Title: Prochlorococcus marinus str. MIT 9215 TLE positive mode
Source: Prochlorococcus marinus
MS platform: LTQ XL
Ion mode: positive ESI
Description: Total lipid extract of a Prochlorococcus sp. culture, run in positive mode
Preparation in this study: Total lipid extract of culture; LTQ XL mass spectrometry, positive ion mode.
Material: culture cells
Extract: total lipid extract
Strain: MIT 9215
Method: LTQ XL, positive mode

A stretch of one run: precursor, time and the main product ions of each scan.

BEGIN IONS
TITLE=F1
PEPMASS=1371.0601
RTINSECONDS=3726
1052.4700 19
1077.4187 23
1230.8324 26
1237.5898 25
1260.4542 20
1283.1191 21
1298.9092 55
1304.4487 25
1311.6478 22
1318.8788 20
1320.4071 35
1321.0981 20
1323.9329 21
1328.9744 37
1330.9163 26
1332.5793 46
1333.3479 19
1336.1938 19
1337.4283 53
1343.6592 27
1348.7299 100
1357.8018 37
END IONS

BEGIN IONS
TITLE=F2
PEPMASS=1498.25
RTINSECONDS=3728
559.6509 15
572.7894 12
1153.1621 13
1194.4673 15
1350.8147 12
1378.9026 18
1397.0627 13
1399.4506 12
1402.9944 12
1426.0219 27
1427.8390 19
1428.9733 19
1439.9368 14
1443.1068 33
1449.9227 54
1463.5916 24
1468.8706 61
1470.2712 100
1474.2008 80
1477.8739 21
1479.2638 15
1490.0890 16
END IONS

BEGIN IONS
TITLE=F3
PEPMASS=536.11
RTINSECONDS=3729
281.0789 82
282.1628 10
298.8170 8
398.8052 5
400.8579 4
420.8596 4
466.8189 9
468.8793 9
476.8706 4
478.7358 5
503.0518 51
504.0506 9
518.9626 100
520.0695 14
END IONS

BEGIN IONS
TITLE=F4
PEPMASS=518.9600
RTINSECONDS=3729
281.0415 100
298.7301 10
415.1150 4
503.0823 52
END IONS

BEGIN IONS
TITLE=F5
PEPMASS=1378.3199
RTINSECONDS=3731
850.9972 25
957.1951 26
960.8043 24
1163.4912 26
1180.1301 46
1181.0424 35
1191.3682 32
1205.4338 34
1256.2017 27
1257.6885 59
1268.9712 34
1273.5332 43
1277.7113 30
1308.6101 36
1320.2030 30
1330.5471 100
1335.5205 39
1342.0742 48
1346.6560 58
1349.6959 32
1351.2935 26
1356.0681 69
END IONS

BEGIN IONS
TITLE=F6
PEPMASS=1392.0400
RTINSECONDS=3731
1054.0486 29
1091.0243 27
1193.6143 26
1218.1799 32
1230.8904 32
1254.8102 63
1299.3125 57
1308.6281 37
1328.5306 38
1334.5098 29
1349.8625 32
1356.4070 37
1357.0244 30
1362.1212 28
1363.1693 47
1364.8497 45
1366.9780 100
1368.8425 44
1370.4159 31
1371.9597 52
1372.8108 47
1375.6775 35
END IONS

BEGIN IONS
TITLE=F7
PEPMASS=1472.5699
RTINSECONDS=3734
768.5959 13
785.3455 13
1148.3022 11
1277.3807 11
1296.8481 9
1320.2418 15
1337.0167 11
1365.6427 11
1385.3879 12
1411.1151 16
1417.3406 12
1421.4500 19
1423.2557 67
1425.3239 12
1426.3312 9
1432.9634 9
1438.0461 8
1442.8625 29
1444.4122 100
1446.2731 28
1447.1476 24
1448.4453 17
END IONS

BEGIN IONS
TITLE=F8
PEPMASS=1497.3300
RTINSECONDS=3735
572.7490 10
883.5434 14
946.0923 11
1108.5706 11
1124.6512 8
1366.2871 17
1368.6458 18
1380.1780 12
1388.7827 12
1396.4209 11
1428.9084 11
1432.1703 100
1441.0930 98
1446.2446 20
1453.3573 16
1456.2998 17
1462.2123 9
1466.7531 27
1467.6063 36
1474.6718 23
1476.8032 13
1481.6395 12
END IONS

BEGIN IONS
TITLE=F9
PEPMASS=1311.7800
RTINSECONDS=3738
724.5906 36
967.6583 52
1014.6781 47
1176.4204 69
1192.8059 56
1223.9244 55
1230.1151 61
1236.2517 97
1242.2955 94
1244.5476 45
1260.5520 79
1262.0076 57
1267.5540 48
1274.3057 42
1276.1866 60
1278.9117 86
1280.7076 91
1283.5715 100
1287.2031 50
1288.7625 36
1294.4841 37
1302.7109 44
END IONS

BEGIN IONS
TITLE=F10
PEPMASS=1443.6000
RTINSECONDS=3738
1274.2456 11
1343.8121 16
1350.2727 49
1351.0745 26
1356.9891 10
1362.0085 27
1376.3961 12
1377.0319 21
1386.0278 12
1394.8389 90
1396.0773 12
1397.4594 12
1401.0714 20
1403.1532 11
1405.9034 11
1411.0302 19
1411.9446 22
1415.7885 43
1418.7499 100
1423.4086 11
1424.0109 34
1429.7246 14
END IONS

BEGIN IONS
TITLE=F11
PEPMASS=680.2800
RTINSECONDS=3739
542.7791 12
543.7662 6
544.8221 15
552.6711 4
562.7664 6
564.4284 8
566.8670 4
594.8033 4
610.7903 17
611.8278 6
612.7496 17
618.7819 4
620.7714 18
621.7902 3
622.7416 9
623.5129 4
632.7252 4
633.7859 5
634.8499 5
661.5725 6
662.6727 14
663.4138 100
END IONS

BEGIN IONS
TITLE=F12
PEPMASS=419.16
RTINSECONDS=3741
126.8998 40
148.9798 94
164.9166 4
166.9424 8
274.2403 13
274.9230 100
282.1093 4
282.8742 20
289.0117 6
293.0591 45
300.9701 5
304.9535 5
332.8478 6
334.8779 4
349.9295 5
350.8896 40
351.9340 10
357.7304 6
358.8185 18
359.9646 5
360.8304 19
401.0774 7
END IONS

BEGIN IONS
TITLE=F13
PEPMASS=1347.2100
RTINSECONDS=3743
1176.7385 41
1194.5007 22
1207.4722 28
1210.3488 19
1257.4542 28
1263.7860 24
1271.7261 25
1281.7249 22
1288.0952 34
1291.6111 71
1292.5555 18
1301.0978 27
1304.4194 20
1312.5308 100
1313.3494 31
1317.4175 47
1318.8962 53
1325.6804 22
1326.9635 26
1328.6489 22
1332.1951 20
1335.5503 40
END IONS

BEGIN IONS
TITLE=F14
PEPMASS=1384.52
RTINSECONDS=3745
918.4128 30
1001.2922 31
1120.4468 37
1134.2544 37
1162.4220 49
1165.9084 34
1208.4170 32
1252.4531 33
1255.2327 33
1280.5962 30
1299.9319 45
1324.1377 50
1330.4021 28
1339.6538 34
1340.5861 30
1348.4373 46
1352.3831 42
1355.0179 45
1358.0930 90
1364.4912 54
1365.5084 100
1368.6548 60
END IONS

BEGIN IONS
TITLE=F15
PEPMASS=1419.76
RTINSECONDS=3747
903.8064 8
977.9270 9
1074.8782 8
1078.0272 22
1090.0863 19
1152.8024 9
1178.0289 18
1189.9867 63
1251.9875 14
1290.0344 77
1331.3217 8
1347.4070 26
1349.3560 10
1354.8079 17
1359.2251 8
1369.7273 30
1377.5747 8
1381.0651 8
1392.0128 100
1398.4659 29
1399.7020 17
1404.4182 26
END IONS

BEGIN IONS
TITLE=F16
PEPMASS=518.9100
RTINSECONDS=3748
281.0056 100
298.8611 12
415.1124 5
502.9810 55
END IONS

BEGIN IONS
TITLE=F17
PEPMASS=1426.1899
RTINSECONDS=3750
939.1742 14
1128.2695 14
1159.6697 27
1170.0928 17
1206.8647 13
1291.4761 20
1327.6318 15
1352.3738 20
1356.2100 13
1378.6107 16
1382.7277 19
1388.7338 22
1391.1139 14
1392.3018 24
1393.0679 20
1394.3129 100
1396.5416 82
1398.0082 18
1400.3143 16
1402.6300 15
1404.3013 21
1424.0166 58
END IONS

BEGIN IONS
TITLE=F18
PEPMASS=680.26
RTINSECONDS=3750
542.6887 15
544.8036 13
552.8058 3
554.8342 4
562.7253 6
563.9148 3
564.9022 5
593.9307 4
594.7611 5
610.7530 13
611.8787 5
612.7918 15
618.6766 4
619.5810 4
620.6731 12
621.7845 4
622.7646 9
632.8177 3
634.8184 4
643.8178 3
661.5302 7
663.2833 100
END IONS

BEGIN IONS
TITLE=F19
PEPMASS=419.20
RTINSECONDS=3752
126.9784 47
148.9797 100
166.9813 6
274.2492 17
274.8621 99
282.0005 6
282.8488 22
288.9204 7
290.7640 9
293.1347 43
300.9250 9
332.9392 7
334.8037 9
349.9666 8
350.9135 56
351.9088 12
358.7946 22
359.8890 6
360.7567 22
372.9776 6
373.9669 6
401.2992 5
END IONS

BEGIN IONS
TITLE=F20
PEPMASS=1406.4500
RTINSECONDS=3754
1104.6581 28
1204.1660 37
1227.5105 29
1264.1903 24
1319.7893 44
1320.4180 35
1325.6982 45
1334.1725 43
1339.4906 57
1347.6364 24
1355.6875 35
1358.6166 39
1360.0549 46
1365.3654 66
1367.1680 33
1368.2201 43
1375.9553 24
1377.9352 53
1380.9781 66
1383.0135 55
1384.5155 83
1390.4640 100
END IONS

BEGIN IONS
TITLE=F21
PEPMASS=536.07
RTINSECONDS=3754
281.0562 76
282.1433 6
298.8276 7
398.8558 5
400.8766 4
420.9268 3
466.8547 11
468.7858 8
474.9191 4
476.9888 3
478.8130 3
503.0040 52
504.0598 8
518.9160 100
520.0429 13
END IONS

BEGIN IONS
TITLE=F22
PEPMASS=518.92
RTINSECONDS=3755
281.0046 100
298.8574 12
415.1046 3
503.0329 54
END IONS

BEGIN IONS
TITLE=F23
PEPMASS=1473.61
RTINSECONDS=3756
801.7111 7
1118.2247 5
1127.6011 5
1231.4778 15
1316.6189 7
1323.3782 27
1338.1676 27
1339.4575 5
1361.0697 20
1363.5934 14
1379.1709 5
1381.2909 6
1398.2842 13
1406.1334 7
1406.8054 9
1409.5679 13
1426.8214 7
1434.6320 7
1436.5791 19
1438.4091 20
1441.0182 100
1456.2952 10
END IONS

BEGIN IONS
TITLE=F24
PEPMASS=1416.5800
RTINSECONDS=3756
602.9022 19
780.3059 18
1005.5487 19
1101.7959 21
1113.6097 32
1137.6854 22
1249.9778 55
1279.4714 25
1284.1143 19
1289.2164 23
1290.2522 20
1319.7671 60
1329.0037 39
1330.1965 23
1348.4570 48
1357.2527 48
1365.2744 100
1373.9657 66
1379.6311 24
1394.1439 33
1396.2736 94
1398.2396 54
END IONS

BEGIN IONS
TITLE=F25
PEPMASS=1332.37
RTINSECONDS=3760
440.4003 36
921.1045 35
957.1248 36
1056.4698 53
1097.3285 36
1116.9299 39
1140.9857 42
1154.6786 52
1196.0697 56
1217.3271 40
1249.8835 100
1259.1960 53
1262.4058 36
1263.4265 36
1286.6888 71
1289.5688 60
1291.0354 58
1301.5360 96
1304.0881 35
1305.7261 74
1307.1665 58
1314.7188 48
END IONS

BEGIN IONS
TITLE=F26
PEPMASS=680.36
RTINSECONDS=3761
542.7121 14
543.7521 3
544.7772 13
552.8260 3
562.9396 6
563.7766 3
564.7365 7
594.6314 6
610.7677 16
611.7617 7
612.8098 14
620.6694 12
621.8254 4
622.7632 9
632.9654 4
661.2609 6
662.7192 18
663.3762 100
END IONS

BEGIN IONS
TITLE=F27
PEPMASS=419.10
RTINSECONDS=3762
126.9674 43
148.9113 97
164.9011 7
166.9342 9
274.1983 20
274.8719 100
282.8131 31
288.9494 7
290.9993 6
293.0318 47
300.8866 6
332.9501 5
334.8190 9
350.7478 62
351.9029 22
357.8606 6
358.9448 25
360.7947 28
372.9721 7
374.8713 4
383.0994 7
401.1077 14
END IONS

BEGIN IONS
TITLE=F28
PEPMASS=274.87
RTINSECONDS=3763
85.0764 13
90.8942 4
126.9738 44
149.0307 100
END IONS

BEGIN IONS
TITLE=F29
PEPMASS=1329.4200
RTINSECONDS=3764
628.6501 16
738.4104 19
814.5690 18
995.0878 30
1050.2144 18
1069.3610 21
1077.7726 25
1125.4744 15
1179.8043 28
1194.6624 15
1213.0317 22
1239.2579 22
1256.1456 20
1258.3794 16
1282.3665 22
1294.4907 100
1298.6056 25
1301.4542 28
1303.5786 59
1305.4807 20
1306.9656 29
1310.2410 18
END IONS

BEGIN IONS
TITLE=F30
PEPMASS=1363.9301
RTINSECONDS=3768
648.4886 44
1134.3655 37
1142.3032 41
1164.7883 41
1237.1274 41
1248.9087 94
1269.7058 37
1277.5839 96
1292.2356 54
1293.4028 61
1294.8738 71
1302.8025 74
1304.6138 49
1308.2640 49
1317.6658 58
1318.8755 60
1325.4198 59
1326.5183 60
1329.5051 48
1330.3120 100
1338.0032 40
1361.7704 38
END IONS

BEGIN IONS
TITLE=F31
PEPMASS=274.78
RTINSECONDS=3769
85.0553 8
127.0939 11
148.9998 100
159.0474 4
END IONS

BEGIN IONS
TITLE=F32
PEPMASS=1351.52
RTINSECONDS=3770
941.0906 30
991.6104 27
1065.8853 30
1079.8540 26
1129.1284 37
1179.0587 64
1197.4360 35
1214.5391 28
1234.1809 28
1274.2786 24
1275.1671 27
1287.1726 28
1291.9635 44
1310.8331 38
1313.4124 65
1317.7444 41
1321.3953 48
1322.3943 42
1326.9551 100
1332.8933 33
1334.3389 34
1335.1998 28
END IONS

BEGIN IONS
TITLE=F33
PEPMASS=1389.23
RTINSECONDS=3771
812.9288 12
976.8522 18
1011.4586 12
1092.2249 23
1143.7781 11
1209.4526 15
1252.5662 11
1265.1810 16
1269.4907 12
1318.7192 23
1319.7954 15
1327.8710 35
1341.5522 17
1352.5701 13
1356.7775 22
1359.0289 52
1364.2490 14
1364.9241 37
1367.6866 100
1369.5447 19
1371.0382 11
1372.1473 20
END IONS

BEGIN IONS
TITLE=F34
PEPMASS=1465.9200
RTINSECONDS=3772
994.7343 15
1000.1737 19
1236.3099 24
1314.3074 23
1334.3489 35
1339.4441 11
1353.0996 12
1358.3110 11
1390.0667 14
1395.0275 100
1396.6698 17
1399.8754 13
1403.0731 23
1411.1322 18
1422.5513 32
1429.3645 12
1435.5211 20
1440.2230 66
1443.3075 17
1445.5050 39
1446.5099 22
1449.1238 16
END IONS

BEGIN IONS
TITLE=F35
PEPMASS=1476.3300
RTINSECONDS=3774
649.3971 12
880.2898 14
1313.0552 11
1332.9810 20
1340.1670 16
1348.5701 24
1392.1953 36
1395.7181 11
1417.1982 9
1420.3300 18
1426.3712 19
1428.5034 12
1429.9625 15
1439.6946 27
1443.0941 9
1447.9528 100
1448.7208 64
1453.3092 14
1454.0005 27
1456.2435 25
1460.5839 10
1462.8218 10
END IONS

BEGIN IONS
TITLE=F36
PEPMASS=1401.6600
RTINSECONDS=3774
1110.2214 15
1138.1235 17
1151.7339 18
1253.4109 24
1263.1267 12
1265.2756 14
1275.2952 30
1297.7206 19
1300.4698 11
1323.0115 13
1344.0164 34
1350.3677 100
1362.7218 20
1363.7722 37
1366.0835 15
1367.3960 15
1368.4080 11
1374.8418 43
1376.9897 49
1377.9564 11
1379.2726 15
1382.3999 13
END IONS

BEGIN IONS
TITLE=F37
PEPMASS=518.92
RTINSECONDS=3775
221.0652 3
281.0631 100
298.7621 15
415.1102 7
502.9751 52
END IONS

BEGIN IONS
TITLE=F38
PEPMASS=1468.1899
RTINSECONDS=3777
1101.6180 11
1162.0645 14
1214.7256 14
1232.1929 11
1287.0781 100
1346.9138 12
1362.8762 20
1374.2933 24
1393.2146 33
1394.5085 14
1398.0594 15
1401.8801 23
1408.1625 13
1413.3134 17
1419.3422 27
1421.4946 68
1422.2455 37
1431.9846 15
1434.8573 16
1439.6731 19
1443.6244 36
1448.5441 19
END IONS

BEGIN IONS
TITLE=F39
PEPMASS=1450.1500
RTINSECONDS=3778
1192.5938 19
1224.4949 16
1272.3101 15
1311.8234 29
1313.0713 17
1324.8472 14
1338.1677 15
1348.1631 16
1361.8879 15
1389.3903 15
1393.7031 69
1403.7039 20
1404.4553 40
1411.9122 13
1412.6188 93
1414.3369 23
1418.9415 33
1422.2593 100
1424.2831 31
1426.6198 89
1429.7987 49
1432.1105 85
END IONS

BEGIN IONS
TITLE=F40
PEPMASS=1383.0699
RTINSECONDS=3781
1055.4828 24
1178.4939 19
1188.3569 20
1222.0413 20
1246.3140 30
1293.3293 20
1304.0376 18
1316.3827 35
1321.0989 40
1322.9438 19
1323.9176 27
1338.3372 18
1343.7017 26
1345.8691 19
1349.7362 74
1351.0513 79
1352.6929 95
1357.8099 100
1359.0396 51
1365.0988 41
1366.1387 57
1370.4886 21
END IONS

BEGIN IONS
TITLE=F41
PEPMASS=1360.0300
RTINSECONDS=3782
923.2759 30
1102.1733 27
1107.3043 24
1109.2107 26
1123.9984 26
1162.2817 44
1164.5679 23
1201.1674 26
1242.5500 29
1245.1816 28
1291.9602 58
1293.8645 49
1300.2839 46
1322.1766 37
1325.5468 40
1326.4115 80
1327.2496 44
1330.2632 100
1338.0752 43
1339.9104 24
1340.8723 74
1341.9353 55
END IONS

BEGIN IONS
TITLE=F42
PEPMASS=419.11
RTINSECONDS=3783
126.8793 43
149.0273 100
166.9903 6
274.2499 15
274.9535 94
281.8903 6
282.8824 33
291.0087 7
293.0914 56
300.9269 10
332.9571 5
334.9421 7
347.8293 5
350.1600 9
350.9127 60
351.8867 17
357.9138 5
358.8774 24
360.8283 28
372.8680 7
400.9296 9
401.9917 6
END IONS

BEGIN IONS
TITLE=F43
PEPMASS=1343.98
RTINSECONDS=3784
663.4478 61
1053.3248 24
1098.5154 27
1221.6150 32
1228.2642 47
1237.5411 64
1247.7025 25
1248.7996 35
1259.8877 32
1262.3845 39
1278.0536 23
1278.6857 24
1283.2904 33
1306.8630 89
1307.9001 33
1311.6544 30
1313.5797 47
1314.7612 100
1317.6106 46
1322.9653 31
1324.6597 54
1325.5298 44
END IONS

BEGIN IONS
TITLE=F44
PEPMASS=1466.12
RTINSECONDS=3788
613.0128 21
930.0525 27
985.1494 33
999.5283 22
1086.5831 27
1087.3933 42
1204.1704 31
1231.7664 22
1292.1426 35
1332.3682 40
1334.3656 30
1355.5699 37
1385.8693 30
1392.6011 100
1395.5854 75
1418.9255 41
1422.1320 28
1430.7177 68
1442.5352 58
1450.7665 27
1455.0555 24
1455.7322 28
END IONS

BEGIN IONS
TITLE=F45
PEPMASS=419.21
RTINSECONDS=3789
126.9538 48
149.0042 100
166.9779 11
274.2825 24
274.8859 100
280.9413 3
282.9312 19
289.0295 6
290.9503 3
293.0828 52
300.8367 6
334.8699 5
349.8526 3
350.9004 36
351.8039 8
358.0635 6
358.8582 13
359.9307 4
360.9473 14
372.9735 4
374.8380 4
401.2268 8
END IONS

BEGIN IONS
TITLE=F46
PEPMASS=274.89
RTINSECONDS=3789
85.0437 12
126.9011 29
149.0209 100
206.8142 3
END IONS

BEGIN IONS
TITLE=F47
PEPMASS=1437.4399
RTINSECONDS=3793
1072.5476 4
1270.5388 4
1311.7850 7
1363.8738 3
1367.2419 7
1377.2078 3
1377.9553 4
1396.0880 4
1401.3826 3
1405.0747 38
1409.5063 22
1411.2985 5
1411.9948 5
1412.9191 100
1414.6027 4
1415.4933 18
END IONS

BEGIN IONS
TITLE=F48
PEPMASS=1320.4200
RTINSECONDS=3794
751.0864 9
790.3044 7
819.9459 7
877.9504 8
978.2218 34
989.8760 20
1078.0732 12
1090.0992 64
1126.7831 11
1189.9445 100
1216.3186 9
1222.5464 13
1245.5936 7
1260.8890 14
1282.5123 22
1284.7219 10
1287.7823 18
1291.1038 13
1298.8691 7
1299.6707 30
1301.1646 17
1304.3815 9
END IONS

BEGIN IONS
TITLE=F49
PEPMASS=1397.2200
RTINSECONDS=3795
659.0286 25
1074.9854 31
1138.8168 48
1195.6807 41
1212.7991 41
1238.3250 37
1239.4117 34
1264.1790 36
1280.0217 26
1294.7915 34
1316.2920 26
1316.9139 30
1334.4095 31
1341.6245 29
1351.3242 30
1357.7235 25
1360.5503 43
1368.1614 74
1375.8384 28
1377.4199 48
1378.2101 81
1379.5511 100
END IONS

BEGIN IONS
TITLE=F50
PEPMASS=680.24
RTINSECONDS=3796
542.7477 11
544.0712 5
544.9142 9
552.8729 4
562.8826 6
564.7959 6
593.7166 4
594.7438 5
610.7712 15
612.0189 10
612.8968 15
618.6817 3
620.7910 9
621.7521 3
622.7197 7
623.5484 5
633.6743 4
634.6072 4
660.8850 3
661.5672 9
663.3785 100
END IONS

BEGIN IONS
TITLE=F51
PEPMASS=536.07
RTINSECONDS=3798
281.0447 81
282.1181 8
298.8816 9
398.9157 4
400.9122 4
420.9178 3
466.8250 8
468.9321 8
476.8751 4
478.8846 4
503.0005 50
504.0380 12
518.9365 100
519.9539 16
END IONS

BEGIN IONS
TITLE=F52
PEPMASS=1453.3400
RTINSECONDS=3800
559.9835 24
799.1639 37
890.6924 31
991.2020 32
1057.8228 95
1073.2957 53
1279.3281 35
1289.1174 36
1322.1372 43
1358.5319 100
1360.2102 49
1361.7527 82
1376.3235 31
1382.4478 46
1404.4396 24
1406.3986 34
1413.1980 27
1415.2579 45
1416.9882 36
1423.2318 38
1423.8375 40
1426.2850 24
END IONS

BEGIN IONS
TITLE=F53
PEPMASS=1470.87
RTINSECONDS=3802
454.9474 22
871.3351 26
891.3746 38
1052.1539 24
1174.8887 23
1203.6580 23
1251.7158 21
1274.4641 100
1310.2028 27
1325.6375 28
1336.1074 22
1350.8738 38
1365.6523 23
1374.2429 32
1377.4506 38
1390.3638 28
1414.6602 38
1423.7234 60
1439.6227 44
1442.1775 38
1443.6112 22
1452.0485 26
END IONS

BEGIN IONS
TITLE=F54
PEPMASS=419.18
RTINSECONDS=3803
127.0811 33
149.0100 69
167.0177 6
222.9070 3
274.8549 100
280.8896 3
281.9548 4
282.8464 14
288.9961 3
293.0630 42
300.8700 5
302.9671 3
334.9042 6
349.8273 3
350.8633 32
351.9565 9
358.0812 6
358.8351 16
359.9326 4
360.9178 13
372.9331 4
401.2617 6
END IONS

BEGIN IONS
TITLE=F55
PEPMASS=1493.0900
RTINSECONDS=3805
637.1066 18
911.4797 33
978.4474 50
1132.5496 19
1156.2863 33
1170.0312 23
1194.4031 65
1203.6201 92
1293.3235 19
1317.3375 25
1380.2086 31
1411.4495 36
1431.8209 18
1449.2844 24
1455.1830 100
1455.7865 20
1459.9554 27
1461.9866 58
1463.0106 19
1464.2098 27
1464.9559 83
1474.9570 22
END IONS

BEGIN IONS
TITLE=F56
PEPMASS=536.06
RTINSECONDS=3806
281.0530 93
282.1165 10
298.7109 10
398.7682 5
400.8547 4
408.7715 4
415.0999 3
466.8668 11
468.8491 8
476.7312 3
478.7552 5
503.0317 55
504.1013 10
518.2656 9
518.9193 100
519.9950 15
525.9240 4
END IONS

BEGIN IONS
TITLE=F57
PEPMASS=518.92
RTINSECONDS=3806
281.0112 100
298.8777 11
415.1280 4
503.0817 59
END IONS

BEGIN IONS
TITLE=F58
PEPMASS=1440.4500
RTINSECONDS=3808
876.2521 22
1035.0435 36
1157.3887 21
1218.7997 35
1257.4055 20
1280.5933 34
1292.3730 39
1324.4259 21
1346.8291 17
1359.2391 16
1367.2485 26
1378.9757 23
1383.9269 24
1403.3549 66
1405.7996 24
1409.3153 100
1413.5602 25
1418.2562 95
1419.7407 51
1420.5431 17
1421.2003 16
1423.4606 18
END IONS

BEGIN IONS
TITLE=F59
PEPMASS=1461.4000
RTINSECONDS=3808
868.1445 29
1000.6283 14
1004.5132 23
1005.3251 18
1007.2655 30
1108.2968 30
1230.3176 13
1343.6494 12
1345.0630 26
1353.0486 18
1361.6565 13
1364.3020 14
1378.6296 72
1385.7859 13
1396.9695 23
1398.2551 22
1403.4861 47
1420.0466 75
1423.9011 12
1426.2174 67
1433.1942 100
1448.8928 30
END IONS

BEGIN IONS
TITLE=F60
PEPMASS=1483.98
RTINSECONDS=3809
604.4435 5
931.8120 3
1140.1044 3
1215.0493 3
1349.0474 5
1373.6128 4
1386.5608 6
1396.7656 4
1410.9471 3
1413.0614 9
1413.7318 14
1425.1171 12
1429.0651 7
1440.9114 14
1448.0702 100
1452.8304 3
1455.8473 40
1460.3390 41
1463.8146 6
1465.1210 5
1466.0009 6
1470.6683 4
END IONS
